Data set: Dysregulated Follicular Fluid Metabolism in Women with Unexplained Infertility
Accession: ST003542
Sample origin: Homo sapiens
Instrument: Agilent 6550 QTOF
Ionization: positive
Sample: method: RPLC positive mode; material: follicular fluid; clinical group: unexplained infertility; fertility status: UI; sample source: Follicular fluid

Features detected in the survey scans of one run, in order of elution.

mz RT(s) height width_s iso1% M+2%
780.5206 471 4.0e3 15 - -
361.2936 471 3.5e3 15 - -
535.3148 471 3.0e3 22 - -
300.2849 474 1.3e4 45 - -
283.2374 474 1.1e4 46 - -
253.2096 474 9.6e3 41 - -
476.2589 474 8.2e3 91 33 -
384.2254 474 8.1e3 26 - -
469.2480 474 7.9e3 28 - -
284.1236 474 7.8e3 93 - -
293.1708 474 6.8e3 32 - -
480.3929 474 5.6e3 46 - -
473.2565 474 5.4e3 29 - -
750.5101 474 5.0e3 22 - -
429.2022 474 4.4e3 12 - -
237.2174 474 3.9e3 41 - -
514.3053 474 3.8e3 25 - -
325.1394 474 3.6e3 64 - -
548.3166 474 3.6e3 20 - -
221.1142 474 3.3e3 38 - -
209.1488 474 3.3e3 56 - -
242.2437 474 3.2e3 19 - -
273.1275 474 2.8e3 32 - -
282.2744 477 1.5e4 42 23 -
398.3085 477 1.1e4 28 - -
459.2681 477 1.1e4 42 - -
386.2028 477 5.6e3 29 - -
393.2700 477 5.6e3 82 - -
363.2454 477 3.8e3 35 - -
149.0931 477 3.7e3 29 - -
824.5451 477 3.3e3 12 - -
387.2428 477 3.3e3 12 - -
207.0981 477 3.2e3 19 - -
467.2750 477 3.1e3 26 - -
346.3256 480 1.3e4 35 - -
452.3147 480 1.2e4 29 - -
492.2574 480 1.1e4 26 33 -
457.2696 480 9.1e3 33 - -
133.0985 480 8.3e3 93 - -
480.3447 480 7.6e3 33 - -
580.2720 480 7.4e3 29 - -
535.2141 480 6.0e3 26 - -
433.1720 480 5.6e3 26 - -
448.2204 480 5.3e3 26 - -
794.5362 480 5.3e3 17 - -
378.2563 480 5.1e3 28 - -
532.3110 480 4.0e3 19 - -
296.2524 480 3.9e3 23 - -
373.2300 480 3.8e3 32 - -
137.1297 480 3.3e3 74 - -
189.1241 480 3.3e3 71 - -
602.4027 480 3.0e3 14 - -
163.1451 480 2.8e3 48 - -
317.2047 483 1.6e4 31 22 -
478.2299 483 8.1e3 38 - -
235.1994 483 5.9e3 48 - -
175.1447 483 4.2e3 89 - -
546.3282 483 4.2e3 16 - -
347.2505 483 3.5e3 51 - -
400.2125 483 3.5e3 19 - -
215.1393 483 3.4e3 65 - -
257.2208 483 2.9e3 19 - -
424.3558 487 1.6e4 26 - -
562.3373 487 1.4e4 20 - -
355.1978 487 1.3e4 32 - -
453.2923 487 1.2e4 64 - -
476.3661 487 1.1e4 38 34 -
548.2418 487 9.0e3 20 - -
175.0128 487 7.9e3 29 - -
428.2796 487 7.3e3 44 - -
465.2801 487 7.1e3 13 - -
179.1397 487 6.6e3 51 - -
370.2351 487 6.5e3 23 - -
301.2111 487 6.2e3 35 - -
410.3203 487 6.1e3 17 - -
537.2792 487 5.4e3 61 - -
542.2247 487 5.3e3 23 - -
764.5260 487 5.0e3 19 - -
259.2011 487 4.7e3 22 - -
272.2902 487 4.6e3 48 - -
217.1913 487 4.5e3 38 - -
442.2560 487 4.4e3 32 - -
388.3353 487 4.3e3 23 - -
536.3253 487 4.1e3 42 - -
428.3296 487 4.0e3 35 - -
328.1859 487 3.9e3 42 - -
557.1898 487 3.7e3 13 - -
426.2562 487 3.4e3 19 - -
256.2954 490 1.7e4 28 21 -
295.2223 490 1.7e4 38 23 -
277.2116 490 1.6e4 48 - -
303.2270 490 1.4e4 64 - -
321.2357 490 1.4e4 39 25 -
269.1861 490 1.3e4 34 - -
319.2214 490 1.2e4 35 - -
450.2929 490 1.0e4 31 48 -
330.2443 490 8.4e3 38 - -
339.2034 490 8.2e3 29 - -
284.2898 490 8.1e3 38 - -
388.1902 490 7.4e3 47 - -
592.3715 490 6.8e3 26 - -
242.2799 490 6.8e3 81 - -
583.2479 490 6.5e3 34 53 -
428.2841 490 6.3e3 25 - -
147.1139 490 5.8e3 94 - -
808.5517 490 5.8e3 17 - -
576.3468 490 5.5e3 19 - -
434.3271 490 5.4e3 53 - -
243.1716 490 5.4e3 35 - -
340.2784 490 5.4e3 32 - -
838.5620 490 5.0e3 13 - -
389.2581 490 4.6e3 61 - -
436.2918 490 4.4e3 20 - -
539.2772 490 4.2e3 42 - -
552.3098 490 3.8e3 42 - -
499.3659 490 3.7e3 26 - -
552.2562 490 3.6e3 13 - -
326.1706 490 3.5e3 19 - -
297.2335 493 1.6e4 15 - -
435.2823 493 9.8e3 34 - -
452.2730 493 7.8e3 29 - -
384.2986 493 7.8e3 22 - -
263.2324 493 7.8e3 36 - -
439.3465 493 7.3e3 38 - -
586.8262 493 7.0e3 12 73 -
569.3003 493 6.2e3 22 - -
298.2688 493 5.7e3 25 - -
343.2204 493 5.7e3 61 - -
461.2167 493 5.3e3 18 - -
193.1549 493 5.1e3 57 - -
253.6277 493 4.8e3 20 - -
536.2484 493 4.6e3 15 - -
882.5861 493 4.2e3 12 - -
472.3526 493 3.8e3 28 - -
583.3685 493 3.7e3 32 - -
564.3441 493 3.7e3 45 - -
285.2164 493 3.5e3 35 - -
383.3245 497 1.7e4 32 38 -
584.3501 497 1.4e4 18 57 -
423.3241 497 1.3e4 32 - -
462.3869 497 1.1e4 22 - -
342.2941 497 1.0e4 31 - -
534.3113 497 8.6e3 51 42 -
281.2421 497 8.3e3 28 - -
574.2574 497 8.0e3 21 - -
366.2969 497 7.3e3 60 - -
511.2987 497 6.5e3 25 - -
350.2995 497 6.3e3 32 - -
341.2610 497 6.3e3 19 - -
444.3245 497 5.5e3 30 - -
852.5773 497 5.5e3 15 - -
598.3607 497 5.0e3 15 - -
506.2665 497 4.9e3 22 - -
778.5412 497 4.2e3 12 - -
261.2172 497 3.7e3 29 - -
293.2400 497 3.7e3 61 - -
474.3525 497 3.5e3 31 - -
412.3336 497 3.5e3 25 - -
245.2222 497 3.1e3 18 - -
417.3288 500 1.8e4 51 30 -
253.1912 500 1.7e4 87 21 -
427.2784 500 1.3e4 45 - -
410.7417 500 1.2e4 12 - -
489.3340 500 9.7e3 21 - -
457.3593 500 9.2e3 29 - -
266.6353 500 9.1e3 22 - -
305.2422 500 8.8e3 29 - -
344.3099 500 8.2e3 32 - -
488.3047 500 8.0e3 25 - -
175.1084 500 7.9e3 36 - -
532.2776 500 7.3e3 22 - -
368.3090 500 6.6e3 29 - -
538.3374 500 6.3e3 42 - -
251.1738 500 5.6e3 25 - -
355.2770 500 5.2e3 32 - -
364.3361 500 5.1e3 18 - -
439.3795 500 5.1e3 25 - -
420.3016 500 4.9e3 21 - -
365.3138 500 4.8e3 32 - -
269.0952 500 4.7e3 21 - -
822.5670 500 4.5e3 16 - -
311.2501 500 4.4e3 28 - -
568.2406 500 4.2e3 15 - -
372.2130 500 4.1e3 34 - -
349.2699 500 3.8e3 28 - -
453.3606 500 3.5e3 15 - -
586.4088 500 3.4e3 21 - -
425.2632 500 3.4e3 21 - -
578.2723 500 3.3e3 16 - -
267.1326 500 3.2e3 11 - -
606.3609 502 1.7e4 15 56 -
442.3475 502 1.6e4 25 - -
540.3009 502 1.3e4 22 34 -
961.6115 502 9.1e3 22 50 -
386.3199 502 8.8e3 38 - -
443.3796 502 7.8e3 38 - -
564.2976 502 7.7e3 25 - -
423.3522 502 7.5e3 38 - -
443.3444 502 7.5e3 25 - -
467.3503 502 7.1e3 25 - -
